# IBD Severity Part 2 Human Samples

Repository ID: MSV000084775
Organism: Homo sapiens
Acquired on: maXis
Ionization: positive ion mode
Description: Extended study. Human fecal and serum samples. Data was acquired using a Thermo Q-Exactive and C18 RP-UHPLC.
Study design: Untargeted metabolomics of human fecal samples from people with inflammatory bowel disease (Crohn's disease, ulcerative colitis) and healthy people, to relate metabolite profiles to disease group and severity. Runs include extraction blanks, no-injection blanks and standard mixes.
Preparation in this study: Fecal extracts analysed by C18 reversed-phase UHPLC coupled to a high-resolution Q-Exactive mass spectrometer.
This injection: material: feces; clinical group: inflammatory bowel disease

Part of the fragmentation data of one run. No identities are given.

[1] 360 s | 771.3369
# M/Z	Relative
634.265	12.4
422.119	24.9
421.115	100.0
404.088	25.6
249.149	14.3
231.140	17.9
219.138	8.8
213.128	8.2
211.132	10.2
209.117	17.9
203.143	9.9
193.122	9.1
192.108	7.9
191.106	35.3
179.106	59.4
175.112	14.2
173.095	19.9
163.112	55.6
161.096	16.7
152.078	11.5
151.075	95.2
147.118	11.7
145.101	15.2
137.095	15.4
135.117	8.3
135.080	8.3
123.080	58.9
121.101	11.4
121.065	10.0
119.085	7.8
109.100	10.9
109.064	11.6
107.085	19.1
95.085	17.0
95.049	53.1
93.070	9.0

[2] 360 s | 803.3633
# M/Z	Relative
634.265	13.0
617.256	9.1
422.114	27.8
421.114	100.0
406.131	10.2
315.191	7.1
297.180	10.3
251.177	7.3
249.147	10.6
231.138	18.3
221.145	6.7
214.134	7.4
213.126	7.4
211.135	9.4
209.116	15.1
203.142	23.6
191.108	39.3
180.110	10.0
179.106	58.1
175.112	21.0
173.096	13.5
165.124	13.3
163.111	28.6
152.078	8.9
151.075	75.8
147.118	10.2
137.095	26.6
123.081	35.7
121.100	9.6
121.063	8.4
111.080	13.1
109.065	16.3
107.085	12.7
95.083	11.6
95.049	35.1
93.070	14.0

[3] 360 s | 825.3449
# M/Z	Relative
795.303	15.7
794.309	58.0
793.305	100.0
776.301	3.8
775.309	3.3
712.544	3.5
670.281	3.6
637.150	3.7
636.971	2.8
627.135	3.5
609.137	3.4
487.102	3.2
477.079	2.9
421.115	6.2
231.138	4.3
191.109	4.1
179.105	3.7
151.073	9.9
147.122	2.9
135.081	3.2
123.079	5.6
95.049	3.1

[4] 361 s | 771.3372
# M/Z	Relative
634.266	9.3
422.119	25.2
421.114	100.0
405.089	8.6
404.090	21.8
315.193	8.6
249.149	12.5
231.138	13.4
219.138	8.7
209.118	15.9
203.143	16.7
193.122	8.8
191.106	38.4
185.132	8.6
179.106	58.2
175.149	9.3
173.096	22.4
163.111	57.0
161.096	18.4
152.078	9.9
151.075	81.0
147.116	13.8
145.102	12.2
139.076	8.3
137.096	14.6
135.080	8.5
123.080	46.1
119.086	8.3
111.079	14.9
109.102	15.4
109.065	9.8
107.085	15.5
97.064	10.8
95.085	15.8
95.049	48.7
93.070	8.3

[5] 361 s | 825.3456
# M/Z	Relative
825.339	15.2
810.284	4.1
796.309	3.8
795.311	17.0
794.312	54.1
793.304	100.0
776.299	5.2
761.661	4.3
655.159	3.4
628.159	3.3
627.140	6.9
571.118	4.0
478.082	3.7
421.112	7.8
390.218	3.4
179.105	9.2
157.100	3.6
153.090	6.9
109.099	3.9

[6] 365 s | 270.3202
# M/Z	Relative
187.224	17.8
186.222	100.0
184.207	11.2
102.128	11.5

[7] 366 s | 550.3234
# M/Z	Relative
547.363	28.6
533.304	33.9
532.303	100.0

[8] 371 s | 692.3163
# M/Z	Relative
676.255	4.7
675.247	5.5
674.254	16.2
332.837	4.5
311.074	24.1
310.071	100.0
257.165	5.1
251.120	4.5
209.113	7.0
179.105	5.4
175.148	7.0
157.098	4.9
109.099	5.1
107.085	8.1

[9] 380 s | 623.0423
# M/Z	Relative
602.018	4.7
559.018	4.0
558.017	28.4
541.007	12.4
540.006	100.0
477.991	38.3
475.995	20.7
457.984	4.6
455.989	16.3
415.971	8.5
413.977	10.4
395.967	5.0
393.973	12.2
353.951	4.4
351.960	5.9
331.953	5.1
291.941	6.1
289.945	5.1

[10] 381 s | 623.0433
# M/Z	Relative
558.017	29.6
541.007	14.0
540.005	100.0
477.990	34.8
475.994	20.2
455.988	19.8
415.976	11.8
413.976	13.4
393.970	21.7
331.954	9.9
309.953	5.0
289.947	5.2

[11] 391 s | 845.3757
# M/Z	Relative
422.119	15.0
421.114	51.5
315.196	16.1
298.187	8.8
297.185	20.6
279.175	8.6
271.166	6.6
219.138	9.2
209.117	13.1
201.127	8.9
193.123	8.0
191.106	35.4
179.106	44.5
175.112	11.5
173.095	11.9
165.126	8.9
164.114	7.4
163.112	53.5
161.095	16.8
159.117	9.1
155.104	6.5
153.090	10.8
152.078	10.5
151.075	100.0
147.116	12.1
145.103	11.0
137.096	16.2
135.080	18.7
125.094	6.6
123.080	20.1
121.102	8.0
109.100	7.1
109.067	7.0
107.084	13.1
95.084	8.1
95.050	9.4

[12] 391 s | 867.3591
# M/Z	Relative
837.328	20.2
836.313	35.0
835.315	100.0
808.318	15.9
807.347	13.3
713.279	16.6
488.151	13.8

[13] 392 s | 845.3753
# M/Z	Relative
422.118	11.3
421.115	49.4
404.090	7.4
333.206	9.7
315.196	21.0
297.185	20.8
279.174	13.2
219.138	11.5
209.117	18.3
201.128	11.1
191.106	34.5
179.107	46.7
175.111	15.8
173.132	7.7
173.095	16.3
165.127	7.3
163.112	51.4
161.096	15.7
159.116	11.2
155.107	7.2
153.091	16.2
152.079	8.2
151.075	100.0
147.117	13.6
145.102	11.1
139.075	8.8
137.096	15.1
135.080	13.4
125.095	11.0
123.080	30.7
121.100	8.3
109.101	8.4
109.064	11.5
107.086	18.2
95.085	16.9
95.049	9.3

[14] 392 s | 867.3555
# M/Z	Relative
864.586	5.3
852.277	7.4
851.275	9.6
850.337	12.3
849.336	5.1
838.307	5.1
837.327	22.2
836.320	35.6
835.320	100.0
808.330	6.1
807.328	6.9
776.374	6.1
776.299	5.4
775.297	17.3
731.306	6.0
627.131	5.2
565.174	9.4
446.257	5.9
432.246	5.5
421.113	7.0
321.048	5.9
151.074	6.5

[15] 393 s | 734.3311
# M/Z	Relative
602.837	5.2
394.798	4.7
315.195	10.7
314.862	4.8
311.075	49.1
310.073	100.0
179.107	5.0
173.098	10.1
163.111	5.3
154.106	6.0
123.080	6.5

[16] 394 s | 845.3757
# M/Z	Relative
422.118	14.1
421.115	60.9
333.206	8.7
315.196	21.5
297.185	19.0
289.182	8.8
279.175	8.6
219.136	7.8
209.118	16.7
203.143	7.3
193.123	10.4
191.106	33.8
180.110	7.9
179.106	53.3
175.111	15.6
173.132	8.0
173.096	12.6
165.127	9.8
163.111	46.6
161.096	18.0
159.117	7.7
153.091	19.4
151.075	100.0
147.117	13.6
145.101	11.4
139.076	7.3
137.096	15.6
135.080	12.4
133.101	9.9
123.080	29.2
121.100	10.5
109.101	9.6
109.065	8.6
107.085	20.1
95.085	16.9
95.049	8.5

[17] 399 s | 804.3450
# M/Z	Relative
804.337	100.0
773.312	25.2
772.306	37.2
744.318	11.7
712.269	7.1
415.204	5.3
308.996	5.9
207.109	5.2

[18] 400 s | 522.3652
# M/Z	Relative
504.345	6.0
429.055	5.1
339.279	5.3
258.110	13.1
184.074	100.0
142.936	5.2
104.106	43.2

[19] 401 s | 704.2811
# M/Z	Relative
690.206	3.2
675.258	39.1
674.258	100.0
673.238	3.3
672.245	12.7
656.231	5.7
646.277	3.5
644.016	7.1
534.186	3.3
532.169	3.2
474.113	14.8
446.120	6.0
388.214	4.5
378.068	3.6
373.192	6.6
324.052	6.9
323.041	6.7
226.095	3.3
190.081	7.8
151.076	5.3
127.076	4.6

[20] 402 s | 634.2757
# M/Z	Relative
436.137	3.7
424.142	4.1
407.132	9.5
406.127	31.9
379.134	3.8
378.138	5.4
378.096	10.1
356.078	11.2
353.089	3.8
352.085	3.7
341.088	6.0
340.082	17.5
326.066	5.3
315.197	5.2
211.132	4.3
191.106	15.6
179.106	13.6
175.111	5.8
173.095	7.4
163.111	8.9
161.095	8.1
152.079	4.9
151.075	100.0
147.116	8.9
145.101	8.7
137.095	10.4
135.080	6.3
125.096	4.6
124.084	11.5
123.080	57.0
109.100	5.9
109.064	7.4
107.086	12.3
97.064	8.2
95.086	11.7
95.049	45.3

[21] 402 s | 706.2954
# M/Z	Relative
690.224	4.2
676.266	9.3
675.260	40.5
674.258	100.0
656.242	3.5
590.201	4.5
508.094	3.6
490.076	2.6
420.234	2.6
373.200	2.5
324.050	4.3
190.083	2.4
151.075	2.7

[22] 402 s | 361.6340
# M/Z	Relative
358.025	33.2
341.016	6.3
340.012	34.5
303.069	19.7
302.066	100.0
294.094	6.6
293.076	6.2
289.076	6.5
287.055	13.4
286.046	7.0
284.070	7.6
265.066	8.9
256.058	8.6
252.745	5.8
252.056	21.7
247.051	6.0
246.041	8.0
243.052	15.6
232.038	5.9
191.037	6.5
188.013	6.0
187.028	5.9
161.011	12.3
151.076	15.0
143.001	26.8
124.990	22.6
123.081	29.4
113.061	6.2
95.085	13.0
95.049	9.1

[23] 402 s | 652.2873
# M/Z	Relative
634.264	9.2
616.253	8.0
492.166	5.6
424.137	13.0
406.132	49.9
378.135	8.3
356.077	14.5
340.078	14.8
315.198	6.5
302.067	6.5
297.188	5.3
209.118	5.8
191.107	22.5
180.107	5.7
179.107	26.1
175.112	5.7
163.111	17.8
161.097	13.5
157.102	5.9
153.090	8.3
152.078	10.2
151.109	5.5
151.075	100.0
147.117	10.4
145.102	13.9
137.096	10.4
135.080	13.3
124.082	6.7
123.081	61.5
109.100	8.6
109.065	10.9
107.086	9.9
105.069	8.6
95.085	18.4
95.049	45.5
93.069	6.6

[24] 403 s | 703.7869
# M/Z	Relative
692.225	2.1
691.222	6.9
690.223	17.0
676.269	8.3
675.261	25.6
674.257	100.0
672.257	2.4
671.750	4.5
671.254	2.9
191.107	2.4
179.109	2.4
151.073	2.5

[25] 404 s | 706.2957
# M/Z	Relative
691.224	2.0
690.222	4.7
676.263	9.7
675.260	38.8
674.257	100.0
656.246	3.4
590.201	3.1
509.095	2.1
508.090	4.3
446.121	2.2
373.200	2.6
324.046	5.8
323.041	2.0
151.075	2.2
123.079	2.5

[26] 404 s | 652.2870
# M/Z	Relative
616.254	6.4
424.139	9.1
407.136	4.9
406.129	24.2
356.078	11.1
340.082	13.8
315.195	6.5
302.066	5.7
211.133	6.9
209.118	10.8
201.126	4.8
191.106	14.4
180.110	6.0
179.107	23.4
175.111	4.7
173.096	8.1
163.111	18.4
161.096	11.7
153.090	7.0
152.079	10.3
151.075	100.0
145.101	11.7
137.096	8.6
135.079	4.7
133.102	6.8
125.095	5.9
123.080	42.0
121.101	4.6
121.065	4.5
109.101	7.3
109.064	7.9
107.084	16.7
97.065	6.6
95.085	16.3
95.049	43.7
93.070	5.7

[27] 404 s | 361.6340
# M/Z	Relative
359.026	19.0
358.024	61.8
341.019	14.9
340.013	43.1
304.080	10.9
303.073	34.0
302.065	100.0
287.050	7.9
275.069	6.7
265.066	10.9
256.059	14.7
255.053	15.9
252.060	15.0
250.059	6.8
249.053	6.8
243.052	14.8
241.053	12.4
236.050	8.6
209.049	7.7
198.029	9.2
169.020	6.7
161.012	9.7
151.075	9.1
143.001	19.8
124.990	37.1
123.079	38.1
109.063	8.2
107.087	8.1
95.086	19.4
95.050	7.0

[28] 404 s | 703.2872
# M/Z	Relative
691.227	6.8
690.222	19.0
676.264	3.0
675.261	33.1
674.258	100.0
672.247	2.1
671.748	3.6
671.250	2.7
406.126	2.0
179.107	3.8
151.073	4.0
95.049	2.1

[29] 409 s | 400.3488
# M/Z	Relative
341.270	8.1
86.032	12.6
85.028	100.0
71.085	4.4

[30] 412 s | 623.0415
# M/Z	Relative
558.019	27.7
541.012	13.2
540.006	100.0
478.987	4.9
477.988	40.1
475.995	18.1
457.980	5.0
455.989	20.6
415.976	10.9
413.979	5.3
393.974	12.6
351.960	7.0
331.955	11.0
290.929	5.2
289.944	4.5

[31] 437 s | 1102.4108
# M/Z	Relative
646.027	3.3
645.019	23.0
644.011	100.0
499.376	3.0
482.366	6.2
481.357	15.3

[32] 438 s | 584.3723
# M/Z	Relative
581.365	4.4
580.358	13.5
579.358	41.8
563.347	7.9
562.352	43.3
561.348	100.0
561.261	3.8
545.342	3.7
544.346	12.1
543.628	2.9
543.339	20.0

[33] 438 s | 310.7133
# M/Z	Relative
309.137	7.8
299.196	11.8
267.180	4.7
249.167	29.2
241.162	11.8
240.162	100.0
231.157	87.9
229.197	7.7
222.155	8.6
213.164	5.3
211.149	5.4
205.141	10.9
203.179	7.8
178.166	6.3
177.161	6.3
175.149	6.3
163.147	8.6
159.124	5.2
147.118	6.3
135.116	14.8
133.102	11.4
119.089	10.8
109.102	15.3
97.991	18.1
95.085	13.3
93.067	4.6
81.071	6.8
56.964	6.3

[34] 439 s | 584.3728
# M/Z	Relative
581.362	6.0
580.354	9.2
579.365	38.3
562.347	30.5
561.348	100.0
544.337	6.9
543.336	27.6
299.143	7.3
95.084	6.6

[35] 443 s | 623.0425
# M/Z	Relative
558.018	28.3
541.009	10.9
540.006	100.0
478.989	4.9
477.988	26.9
475.994	21.2
455.993	11.9
415.975	17.0
413.979	6.5
395.967	6.3
393.971	15.3
373.970	4.6
331.958	7.8
329.951	6.7
289.944	5.1

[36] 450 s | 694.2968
# M/Z	Relative
474.154	20.1
424.138	20.7
408.138	14.1
407.132	38.3
406.127	100.0
394.089	20.2
378.136	19.6
356.078	29.3
352.077	16.6
341.088	21.3
340.081	55.8
315.198	15.4
302.065	20.6
297.184	18.2
191.106	39.1
179.106	78.0
175.112	21.1
163.112	75.1
161.096	23.2
159.116	18.7
153.092	23.5
151.075	81.4
147.116	22.6
145.100	25.4
137.096	27.4
135.079	24.3
133.100	16.5
123.080	62.9
121.101	20.8
119.085	22.2
111.081	13.0
109.102	15.0
107.086	49.2
105.068	13.3
95.085	23.2
95.049	22.2

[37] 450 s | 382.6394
# M/Z	Relative
377.041	27.5
376.031	100.0
358.028	25.2
343.014	5.5
340.013	46.6
323.148	6.6
302.067	35.9
289.048	5.6
273.074	7.7
265.063	7.4
255.050	8.1
240.044	7.5
232.051	6.5
227.058	7.3
218.040	5.4
199.024	12.3
197.081	8.8
151.076	19.9
135.075	5.9
135.041	5.7
125.097	6.3
124.990	8.2
124.083	7.5
123.081	25.3
121.100	6.8
110.071	8.1
96.087	6.0
95.085	22.2
95.051	7.6
81.033	6.2

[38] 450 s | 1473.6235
# M/Z	Relative
751.304	2.0
750.302	11.0
749.298	41.5
748.295	100.0

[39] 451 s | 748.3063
# M/Z	Relative
733.233	4.8
732.231	9.9
730.282	5.6
721.297	2.5
720.297	6.8
719.280	2.7
718.274	12.0
717.271	45.4
716.267	100.0
690.281	6.1
689.278	18.7
688.272	32.3
663.258	3.0
662.261	8.3
660.275	4.1
658.253	4.1
657.251	12.8
656.247	27.7
604.245	3.6
603.239	9.6
602.237	10.8
576.185	2.9
532.159	5.1
447.234	6.1
446.122	4.1
420.237	3.5
388.220	3.7
387.213	3.7
361.202	2.4
325.162	3.5
324.048	7.6
323.041	4.3
302.184	6.4
293.136	2.9
163.111	2.6
151.076	5.9

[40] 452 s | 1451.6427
# M/Z	Relative
726.313	4.2
697.291	3.5
696.287	7.3
695.287	37.2
694.285	100.0
677.289	6.8
676.277	35.8
659.271	3.9
658.265	18.2
635.274	7.3
634.261	21.8
617.255	4.2
616.249	10.7
598.246	6.7
425.140	5.3
424.139	22.4
406.130	17.1
393.226	10.9
375.223	4.7
340.081	8.8
333.205	29.2
315.190	10.8
302.061	3.4
297.183	6.3
289.180	3.5
278.181	3.6
277.181	12.9
259.171	3.8
209.119	4.9
193.125	3.5
179.106	4.6
156.113	2.8
155.107	12.7
153.090	4.7
125.097	3.1
109.101	3.9
